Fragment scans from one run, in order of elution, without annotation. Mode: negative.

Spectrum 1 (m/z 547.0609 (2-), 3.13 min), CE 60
strong (>30%): 275.0194 300.9989
medium (5-30%): 117.0348 117.6569 145.0297 149.0245 151.9103 173.0248 185.0235 189.0190 201.0188 203.0346 229.0145 248.9709 257.0082 297.0003 299.9904 322.9818 350.3722 681.5093 822.1873 834.6934

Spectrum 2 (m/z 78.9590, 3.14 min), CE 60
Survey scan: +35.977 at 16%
strong (>30%): 78.9591
weak (<5%): 62.9641

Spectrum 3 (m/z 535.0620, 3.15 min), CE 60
strong (>30%): 300.9990
medium (5-30%): 110.8780 145.0302 156.0002 179.0339 229.0135 275.0211 328.8384 332.2116

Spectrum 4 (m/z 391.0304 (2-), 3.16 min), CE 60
strong (>30%): 125.0245 201.0197 229.0135 275.0204 300.9986
medium (5-30%): 85.0294 95.0143 117.0347 124.0170 129.0345 145.0295 147.0450 149.0242 165.0558 173.0246 203.0352 215.3853 257.0089 258.0165 269.3579 391.0298 613.0722

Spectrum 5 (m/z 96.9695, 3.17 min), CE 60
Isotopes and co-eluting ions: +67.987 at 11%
strong (>30%): 78.9591
medium (5-30%): 96.9697

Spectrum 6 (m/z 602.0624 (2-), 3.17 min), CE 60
strong (>30%): 109.0296 123.0452 275.0198 289.0723 300.9989 467.0261 493.0056
medium (5-30%): 125.0246 137.0246 145.0296 151.0402 173.0245 201.0186 203.0353 229.0144 231.0302 245.0820 249.0400 257.0092 273.0045 299.9910 457.0253

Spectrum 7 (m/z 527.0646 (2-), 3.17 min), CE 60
strong (>30%): 109.0299 123.0453 229.0147 275.0196 289.0721 301.0002 315.0138 343.0099
medium (5-30%): 89.6931 95.0138 125.0244 137.0246 145.0293 161.0247 163.0402 173.0250 175.0399 287.9061 299.0204 382.5300 421.0416 811.1180

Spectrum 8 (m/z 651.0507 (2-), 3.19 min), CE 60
strong (>30%): 275.0189 289.0731 300.9988 467.0267 493.0046
medium (5-30%): 109.0297 123.0090 123.0454 125.0246 137.0244 145.0296 150.0327 191.0347 203.0717 229.0151 245.0823 249.0405 257.0102 298.9834 299.9923 457.0228 457.5252

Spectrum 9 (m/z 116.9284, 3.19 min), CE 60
strong (>30%): 99.9259 116.9286

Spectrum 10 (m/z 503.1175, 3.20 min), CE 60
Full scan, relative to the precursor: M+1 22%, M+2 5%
strong (>30%): 78.9591 96.9697

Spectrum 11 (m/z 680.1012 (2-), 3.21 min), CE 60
strong (>30%): 300.9990
medium (5-30%): 109.0300 123.0455 125.0243 137.0245 145.0300 151.0407 157.0294 161.0250 163.0400 173.0246 177.0190 201.0196 229.0145 249.0409 257.0097 275.0203 283.9958 289.0712 302.0028 407.0779 783.0701

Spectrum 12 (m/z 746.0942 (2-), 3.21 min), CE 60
strong (>30%): 109.0298 125.0245 137.0246 161.0247 289.0721 300.9987 407.0774 467.0273
medium (5-30%): 123.0452 151.0398 175.0406 201.0193 203.0352 203.0714 229.0145 245.0824 249.0409 255.0294 273.0041 275.0191 299.9912 493.0072

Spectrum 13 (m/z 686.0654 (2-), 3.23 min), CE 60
strong (>30%): 95.0138 123.0089 125.0244 229.0146 249.0406 273.0054 275.0198 289.0731 299.9905 300.9989 467.0234 493.0051
medium (5-30%): 109.0296 123.0451 137.0247 151.0401 173.0246 231.0303 245.0094 245.0823 248.0340 257.0095

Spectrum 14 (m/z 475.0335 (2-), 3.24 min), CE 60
strong (>30%): 95.0140 123.0088 125.0245 145.0297 169.0145 229.0149 275.0204 300.9990
medium (5-30%): 91.4613 124.0168 133.0297 159.0450 161.0249 163.0404 173.0244 189.0191 201.0197 245.0100 257.0093 258.0161 273.0048 274.0128

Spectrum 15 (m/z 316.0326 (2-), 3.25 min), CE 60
strong (>30%): 123.0090 124.0168 125.0247 169.0143 300.9990 316.0334
medium (5-30%): 67.0190 78.0113 95.0140 107.0142 139.0031 140.0118 145.0296 166.9993 173.0246 211.0259 229.0155 257.0106 275.0212 299.9899 307.0280 313.0584

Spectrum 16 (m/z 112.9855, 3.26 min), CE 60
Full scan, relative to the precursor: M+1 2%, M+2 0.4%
strong (>30%): 68.9958

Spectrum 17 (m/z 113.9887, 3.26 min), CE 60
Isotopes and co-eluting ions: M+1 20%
strong (>30%): 68.9958 69.9992
medium (5-30%): 113.9889

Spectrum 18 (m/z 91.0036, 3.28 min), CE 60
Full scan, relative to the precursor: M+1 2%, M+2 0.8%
strong (>30%): 63.2651 73.8916

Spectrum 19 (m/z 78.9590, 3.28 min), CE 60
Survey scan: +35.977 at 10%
strong (>30%): 78.9591
weak (<5%): 62.9641

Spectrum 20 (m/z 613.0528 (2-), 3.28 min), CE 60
strong (>30%): 275.0195 300.9991
medium (5-30%): 91.4610 109.0299 123.0456 137.0245 145.0293 173.0240 175.0396 200.0114 201.0199 228.0059 229.0139 231.0299 249.0385 257.0111 273.0049 289.0717 299.9911 322.9812 425.0168 440.9857

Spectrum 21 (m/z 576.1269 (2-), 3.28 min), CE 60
strong (>30%): 125.0245 161.0246
medium (5-30%): 83.0139 109.0294 122.0375 123.0453 133.0295 137.0247 139.0403 149.0243 151.0400 163.0036 165.0193 175.0403 177.0199 187.0406 203.0716 243.0300 245.0827 287.0569 289.0724 407.0790

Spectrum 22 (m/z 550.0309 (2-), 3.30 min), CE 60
strong (>30%): 91.4628 95.0141 123.0089 125.0245 275.0197 300.9998
medium (5-30%): 117.0350 124.0170 133.0297 145.0299 147.0452 161.0240 173.0248 189.0200 201.0192 229.0133 245.0092 249.0392 257.0097 273.0032 274.0113 299.9913

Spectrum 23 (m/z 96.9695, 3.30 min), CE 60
strong (>30%): 78.9591
medium (5-30%): 96.9697

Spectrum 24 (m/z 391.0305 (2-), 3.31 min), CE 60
strong (>30%): 275.0200 300.9991
medium (5-30%): 107.0139 117.0347 123.0083 124.0167 125.0244 133.0295 145.0298 147.0453 161.0242 163.0401 169.0148 173.0250 185.0245 201.0201 203.0355 229.0141 245.0094 257.0095 299.9916 391.0313

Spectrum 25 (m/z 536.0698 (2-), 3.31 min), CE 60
strong (>30%): 300.9995
medium (5-30%): 123.0453 125.0248 145.0297 173.0245 185.0245 201.0198 229.0144 249.0404 257.0100 275.0208 283.9973 289.0719 299.9913
weak (<5%): 117.0348 137.0255 147.0448 151.0406 159.0451 175.0402 302.0010 421.0413

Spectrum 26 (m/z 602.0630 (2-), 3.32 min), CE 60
strong (>30%): 275.0199 289.0724 300.9991 467.0258 493.0051
medium (5-30%): 109.0295 123.0453 125.0245 137.0244 145.0295 151.0401 173.0244 175.0401 203.0350 229.0145 245.0819 249.0403 257.0093 273.0039 299.9913 314.0071 457.0239

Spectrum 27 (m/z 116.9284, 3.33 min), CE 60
strong (>30%): 99.9259 116.9286
weak (<5%): 73.0295

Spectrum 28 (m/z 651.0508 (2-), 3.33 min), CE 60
strong (>30%): 123.0454 249.0397 275.0194 289.0720 300.9992 457.0231 467.0278 493.0053
medium (5-30%): 109.0296 125.0246 137.0245 145.0301 151.0404 173.0245 201.0195 203.0355 203.0716 229.0144 231.0296 245.0820 257.0097 299.9909

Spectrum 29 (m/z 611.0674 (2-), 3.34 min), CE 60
strong (>30%): 123.0088 123.0453 125.0246 275.0200 289.0720 300.9995 343.0099
medium (5-30%): 95.0141 109.0295 137.0244 145.0297 151.0400 161.0248 185.0245 229.0152 245.0827 257.0088 299.0199 299.9930 314.0070 315.0149 421.0412

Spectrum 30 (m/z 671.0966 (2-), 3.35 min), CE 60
strong (>30%): 109.0295 123.0452 125.0244 137.0244 151.0404 161.0245 275.0193 289.0717 299.0198 300.9991
medium (5-30%): 159.0454 175.0407 201.0192 229.0148 245.0822 249.0406 255.0296 315.0147 341.0301 343.0109 407.0772 421.0414

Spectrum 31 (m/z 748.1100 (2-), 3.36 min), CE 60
strong (>30%): 300.9991
medium (5-30%): 109.0296 125.0246 137.0247 145.0296 169.0145 173.0242 185.0251 201.0190 203.0353 229.0145 231.0300 249.0406 257.0092 275.0200 283.9981 289.0728 299.9912 302.0023
weak (<5%): 123.0452 175.0402 200.0117

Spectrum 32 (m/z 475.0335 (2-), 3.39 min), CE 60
strong (>30%): 95.0139 123.0089 125.0247 275.0206 300.9995
medium (5-30%): 91.4600 117.0347 124.0168 145.0297 161.0253 163.0400 169.0145 173.0243 190.0278 201.0193 203.0363 217.0149 229.0146 257.0096 299.9908 390.5273 391.0309

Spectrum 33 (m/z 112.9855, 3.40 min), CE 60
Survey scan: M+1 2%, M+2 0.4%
strong (>30%): 68.9958

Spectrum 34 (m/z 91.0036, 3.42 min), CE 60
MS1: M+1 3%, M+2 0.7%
strong (>30%): 53.9816 54.1955 65.8741 88.3020

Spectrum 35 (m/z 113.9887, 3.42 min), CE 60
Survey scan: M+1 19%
strong (>30%): 68.9958 69.9992
weak (<5%): 113.9890

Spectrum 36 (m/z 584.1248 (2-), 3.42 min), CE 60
strong (>30%): 125.0245 177.0194
medium (5-30%): 97.0292 109.0295 121.0294 123.0452 137.0248 139.0401 149.0246 151.0403 161.0247 165.0191 167.0355 175.0405 199.0395 243.0302 245.0818 255.0300 287.0558 289.0714 407.0798 701.3231

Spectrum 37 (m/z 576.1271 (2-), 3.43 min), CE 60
strong (>30%): 125.0244 151.0402 161.0252 289.0714
medium (5-30%): 109.0295 123.0453 133.0293 135.0459 137.0244 175.0407 177.0200 205.0516 243.0300 245.0452 287.0566 342.2151 407.0771 455.3285 586.5499 606.2794 799.8459 800.9636

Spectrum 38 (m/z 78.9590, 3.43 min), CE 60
strong (>30%): 78.9591
weak (<5%): 62.9642

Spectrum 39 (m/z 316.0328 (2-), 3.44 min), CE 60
strong (>30%): 95.0140 123.0088 124.0167 125.0246 169.0144 301.0001 316.0336
medium (5-30%): 67.0188 78.0110 91.4594 107.0140 145.0298 166.9991 168.0065 175.0406 201.0186 229.0147 247.0269 257.0090 275.0217 313.0564 417.1887

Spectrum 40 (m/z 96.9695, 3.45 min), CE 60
strong (>30%): 78.9591
medium (5-30%): 96.9698

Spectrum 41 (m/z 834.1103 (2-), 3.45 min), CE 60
strong (>30%): 149.0245 161.0244 165.0197 177.0195 299.9920 300.9990 327.0512 467.0253 493.0048
medium (5-30%): 121.0291 123.0447 137.0242 163.0040 176.0116 190.0270 205.0141 249.0402 309.0411 314.0069 340.9943 569.0591 915.0527

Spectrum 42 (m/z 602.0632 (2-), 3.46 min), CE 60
strong (>30%): 109.0295 123.0453 275.0199 289.0722 300.9991 467.0263 493.0055
medium (5-30%): 125.0245 137.0245 145.0295 151.0401 173.0245 201.0197 203.0354 203.0714 229.0145 231.0297 245.0820 249.0404 257.0094 273.0042 299.9909

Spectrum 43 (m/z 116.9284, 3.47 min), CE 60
strong (>30%): 99.9259 116.9286
weak (<5%): 73.0296

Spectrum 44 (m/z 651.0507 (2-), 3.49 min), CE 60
strong (>30%): 275.0200 289.0724 300.9990 457.0233 467.0263 493.0064
medium (5-30%): 109.0295 123.0452 125.0245 137.0245 145.0298 151.0402 173.0239 201.0197 229.0141 231.0296 245.0813 249.0402 257.0100 273.0044 299.9919 314.0060

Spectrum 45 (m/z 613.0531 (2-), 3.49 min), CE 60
strong (>30%): 137.0245 275.0200 300.9990
medium (5-30%): 91.4582 117.0347 123.0452 125.0246 145.0294 161.0244 163.0401 173.0251 201.0198 203.0354 229.0146 249.0410 257.0078 289.0726 297.0023 299.9906 322.9805 425.0149 440.9871

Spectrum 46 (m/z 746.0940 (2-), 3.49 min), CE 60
strong (>30%): 125.0246 161.0244 289.0721 300.9996 407.0776 467.0253 493.0063
medium (5-30%): 109.0294 123.0453 133.0294 137.0247 145.0294 151.0401 159.0450 175.0407 201.0192 229.0141 245.0453 249.0406 275.0203 299.9921 340.9943

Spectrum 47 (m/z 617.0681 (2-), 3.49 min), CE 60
strong (>30%): 249.0406 300.9991
medium (5-30%): 109.0296 123.0092 123.0454 125.0246 145.0297 147.0452 151.0403 159.0457 161.0245 163.0403 173.0246 201.0195 203.0358 229.0149 231.0289 257.0097 275.0197 283.9969 299.9919 302.0028

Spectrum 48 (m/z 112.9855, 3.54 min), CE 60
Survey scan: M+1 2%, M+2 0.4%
strong (>30%): 68.9958

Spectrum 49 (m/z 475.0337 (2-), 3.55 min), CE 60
strong (>30%): 95.0141 123.0089 125.0245 229.0143 275.0206 300.9993 391.0301
medium (5-30%): 117.0349 124.0166 145.0297 161.0246 163.0401 169.0146 173.0245 175.0399 191.0353 201.0189 203.0350 231.0303 257.0095 362.0276 382.0267

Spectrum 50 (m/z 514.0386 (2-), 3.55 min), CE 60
strong (>30%): 125.0244 203.0356 231.0303 248.0339 249.0404 275.0191 300.9979 477.0818
medium (5-30%): 95.0141 122.8036 123.0089 145.0293 161.0244 163.0406 175.0398 191.0353 201.0195 202.0254 240.0446 299.9914 348.7902 360.7649

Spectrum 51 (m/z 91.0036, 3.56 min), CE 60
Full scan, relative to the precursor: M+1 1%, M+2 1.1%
strong (>30%): 52.8046 56.6005 82.5629

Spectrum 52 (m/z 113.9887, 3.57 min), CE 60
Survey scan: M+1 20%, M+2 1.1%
strong (>30%): 68.9958 69.9992
weak (<5%): 113.9891

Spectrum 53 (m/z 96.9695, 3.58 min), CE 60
strong (>30%): 78.9591
medium (5-30%): 96.9696

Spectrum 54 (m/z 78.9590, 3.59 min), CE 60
strong (>30%): 78.9591
weak (<5%): 62.9642

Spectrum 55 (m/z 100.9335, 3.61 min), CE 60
strong (>30%): 100.9336
medium (5-30%): 73.0294 83.9309
weak (<5%): 59.0140

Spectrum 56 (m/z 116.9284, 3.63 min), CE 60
strong (>30%): 99.9259 116.9286
weak (<5%): 73.0295

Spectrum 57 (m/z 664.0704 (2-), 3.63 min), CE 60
strong (>30%): 95.0141 123.0089 125.0245 229.0148 249.0404 275.0190 289.0721 300.9988 467.0283 493.0055
medium (5-30%): 109.0296 123.0454 137.0244 145.0298 150.0323 151.0401 173.0246 245.0094 257.0093 273.0052 299.9912 465.0132

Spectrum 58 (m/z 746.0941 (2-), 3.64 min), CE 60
strong (>30%): 125.0246 161.0249 275.0197 289.0716 300.9992 407.0766 467.0261 493.0032
medium (5-30%): 109.0296 123.0453 133.0298 137.0248 151.0405 175.0405 177.0195 229.0132 231.0306 245.0458 249.0412 255.0298 299.9919 408.0780

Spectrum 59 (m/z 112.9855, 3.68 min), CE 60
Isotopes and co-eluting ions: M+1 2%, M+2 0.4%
strong (>30%): 68.9958

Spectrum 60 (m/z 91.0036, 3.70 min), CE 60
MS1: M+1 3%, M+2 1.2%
strong (>30%): 73.8782 74.4342 77.5505

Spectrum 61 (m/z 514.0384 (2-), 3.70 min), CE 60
strong (>30%): 125.0245 145.0295 203.0350 229.0144 248.0324 249.0404 275.0195 300.9997
medium (5-30%): 95.0140 123.0091 149.0246 161.0247 163.0408 169.0145 173.0243 175.0405 177.0198 190.0272 191.0354 201.0195 231.0298 245.0093

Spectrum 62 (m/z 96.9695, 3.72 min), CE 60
strong (>30%): 78.9591
medium (5-30%): 96.9696

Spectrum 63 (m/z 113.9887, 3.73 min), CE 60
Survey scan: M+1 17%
strong (>30%): 68.9958 69.9992
medium (5-30%): 113.9890

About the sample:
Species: Quercus ilex
Instrument: Thermo Q Exactive Orbitrap
Treatment: control (watered, not inoculated)
Method: negative mode
Material: leaf
Time: day 12
Run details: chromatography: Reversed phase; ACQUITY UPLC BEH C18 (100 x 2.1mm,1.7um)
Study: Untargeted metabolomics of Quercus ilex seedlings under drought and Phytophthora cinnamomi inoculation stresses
